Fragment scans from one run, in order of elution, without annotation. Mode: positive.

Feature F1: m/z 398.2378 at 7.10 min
peak_mz,int
398.2412,100
314.1636,11
85.9990,10
343.0967,7
244.1983,6
353.2225,6
325.1213,6
208.9445,4
382.2207,3

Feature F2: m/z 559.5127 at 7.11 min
peak_mz,int
559.5134,100
515.3179,18
67.0150,18
516.3251,15
515.3430,11
71.0858,10
110.0331,9
363.1399,9
129.0728,8
155.0938,6
458.2768,5
544.4991,5
489.1553,4
355.2396,3
399.2335,3
558.0069,3
556.6283,2
557.5260,2
517.3094,2
556.2612,1

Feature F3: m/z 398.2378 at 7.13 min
peak_mz,int
398.2410,100
313.1705,11
112.0837,5
172.0780,5
207.9919,2

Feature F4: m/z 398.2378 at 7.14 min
peak_mz,int
398.2386,100
90.9763,17
67.0159,11
83.4527,3

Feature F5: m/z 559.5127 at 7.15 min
peak_mz,int
559.5135,100
457.2718,12
515.3327,12
516.3218,11
399.2476,11
110.0366,8
469.3058,7
399.3715,7
515.3950,6
541.4623,6
154.1960,6
282.2936,5
362.2777,5
167.0697,4
544.4989,4
255.1469,4
544.4666,2
556.0222,1

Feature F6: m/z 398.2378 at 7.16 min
peak_mz,int
382.2067,100
253.1331,50
90.9732,49
383.2094,43
346.2172,34
129.9889,30
313.1708,23
311.1779,18
264.8189,15
110.0303,10

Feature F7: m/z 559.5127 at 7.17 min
peak_mz,int
559.5123,100
467.3248,11
515.3088,8
473.2573,7
399.2201,6
306.3162,6
412.2715,6
376.3088,6
223.9343,5
544.4819,4
527.8448,4
445.3667,4
457.2701,4
366.3208,3
516.3353,2
517.1995,2
406.3379,2
515.9882,2
515.3597,2
336.6757,1
513.4070,1

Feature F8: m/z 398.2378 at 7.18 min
peak_mz,int
398.2365,100
231.1426,8
147.1013,6
395.9840,3
305.2951,3
353.2238,2

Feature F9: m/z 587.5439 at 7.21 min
peak_mz,int
587.5472,100
85.9994,15
249.0296,14
378.1461,10
72.0434,6
64.9761,5
358.8780,5
299.0164,4
59.0764,3
584.1920,3
585.9992,2
249.0795,2

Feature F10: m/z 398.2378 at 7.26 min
peak_mz,int
398.2378,100
85.9934,23
298.1602,17
295.1820,11
175.1118,6
382.2012,5
314.1797,5
71.0879,4
122.0364,4
252.2204,4

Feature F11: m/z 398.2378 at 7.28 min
peak_mz,int
398.2400,100
95.0861,12
90.9735,8
91.0592,4
382.2211,3
384.2315,3
367.2815,3
189.1267,1

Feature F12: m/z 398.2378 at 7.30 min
peak_mz,int
398.2394,100
137.0610,9
301.0632,7
313.1769,7

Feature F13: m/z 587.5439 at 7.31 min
peak_mz,int
587.5474,100
392.1290,11
571.5433,10
570.5172,7
129.9858,5
91.0548,4
536.3546,4
572.5171,3
415.1973,3
405.9542,2
565.8857,2

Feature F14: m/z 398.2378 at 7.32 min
peak_mz,int
398.2331,100
104.9984,12
129.9851,6
382.2126,4
311.1834,3

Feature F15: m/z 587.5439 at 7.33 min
peak_mz,int
587.5402,100
318.9602,7
111.1117,6
406.3420,5
59.0462,5
67.0152,4
107.0846,4
95.0824,3
350.9663,3
295.2237,3
64.9800,2
585.1683,2
522.8270,2
585.0344,1

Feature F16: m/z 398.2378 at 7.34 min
peak_mz,int
398.2419,100
68.9939,6
368.2296,5
59.9910,4
312.1935,4
313.1692,4
386.0992,2
295.1891,2
90.9780,1

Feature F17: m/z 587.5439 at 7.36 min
peak_mz,int
587.5452,100
108.0863,11
90.9771,9
572.5338,9
454.2924,6
107.9671,5
282.2733,5
476.1853,5
279.1179,4
280.2108,3
575.0748,3
220.1624,3
435.3902,2
536.8373,2
429.2690,1
582.2396,1
546.1710,1

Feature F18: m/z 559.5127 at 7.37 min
peak_mz,int
559.5139,100
183.0638,8
515.3275,7
457.2768,6
547.4830,5
458.2821,5
353.2369,4
308.2953,3
448.3792,3
430.2858,3
486.4879,3
97.1025,3
427.2683,3
135.1154,2
520.4839,2
516.3410,2
159.0311,2
556.2090,1

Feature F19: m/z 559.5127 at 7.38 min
peak_mz,int
559.5204,100
515.3259,34
187.1327,20
282.2755,19
514.3700,18
67.0559,15
227.1658,13
412.2790,13
254.1451,10
110.0373,9
279.0312,9
443.9539,9
256.2016,8
375.1370,8
91.0539,8
338.2775,7
516.3207,7
294.2276,7
469.3146,6
457.2749,6
469.3430,6
57.0743,5
514.8036,4
494.9000,4
516.2719,3
397.9302,2

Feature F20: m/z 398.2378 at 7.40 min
peak_mz,int
398.2392,100
340.1564,13
222.1535,11
321.1493,7
56.0465,7
382.2173,5
383.2022,5

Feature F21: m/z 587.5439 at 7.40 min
peak_mz,int
587.5408,100
569.5114,10
373.9611,6
89.0590,5
226.1673,4
80.9477,4
406.3384,2
519.2719,2
543.4846,1
585.0358,1

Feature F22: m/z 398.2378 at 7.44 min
peak_mz,int
398.2370,100
90.9762,21
314.1816,8
123.0432,6
129.9849,4
255.1951,3
382.2556,3

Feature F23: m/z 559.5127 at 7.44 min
peak_mz,int
559.5148,100
457.2737,20
352.2933,13
517.3273,11
308.2332,11
515.3362,9
515.3063,9
211.1276,8
513.3748,7
198.1427,7
513.3286,5
65.0282,5
265.1839,3
516.3028,3
475.4120,2
557.4623,2
471.3258,1

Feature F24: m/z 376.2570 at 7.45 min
peak_mz,int
57.0701,100
275.1789,26
260.1508,15
302.1777,15
218.1266,12
125.0655,11
292.2023,8
293.2160,8
73.0257,7
135.0554,6
72.0860,5

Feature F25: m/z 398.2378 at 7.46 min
peak_mz,int
398.2406,100
73.0260,13
295.1902,11
382.2341,9
354.2336,8
296.1884,5
383.2207,5
274.1500,4
172.1152,4
369.0943,4

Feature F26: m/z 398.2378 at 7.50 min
peak_mz,int
398.2393,100
382.2089,16
59.0598,6
81.0688,5
267.1356,4
81.9867,3
353.2249,3
396.0403,3
396.4730,2

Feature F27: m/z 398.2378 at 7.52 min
peak_mz,int
398.2407,100
90.9737,10
383.2130,10
328.0602,8
180.1169,6

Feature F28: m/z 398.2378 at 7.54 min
peak_mz,int
398.2389,100
354.2361,11
331.2021,9
162.0980,7
257.0983,6
383.2091,5
222.8191,2

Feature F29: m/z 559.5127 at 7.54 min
peak_mz,int
559.5145,100
515.3135,21
457.2689,7
457.2990,6
208.1822,5
485.3153,5
59.0494,4
256.1230,3
129.9887,3
353.9728,3
67.0125,2
236.1467,1
394.9814,1

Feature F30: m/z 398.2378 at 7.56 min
peak_mz,int
398.2402,100
313.1763,18
242.1918,10
64.9788,9
97.9576,7
85.9962,4
314.1714,4
311.1902,2
90.9788,2

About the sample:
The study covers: Scopulariopsis sp, Beauveria sp.
Acquired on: 6545 Quadrupole Time-of-Flight
Study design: Extracts of many fungi co-isolated from a mullet fish gut were compared by GNPS molecular networking to find producers of scopularide lipodepsipeptides. The runs are extracts of different fungal isolates, with no replicated comparison groups.
Sample: extract: ethyl acetate; material: fungal culture extract; strain: CMB-F518
Title: FISH LIBRARY Lipodepsipeptides
Accession: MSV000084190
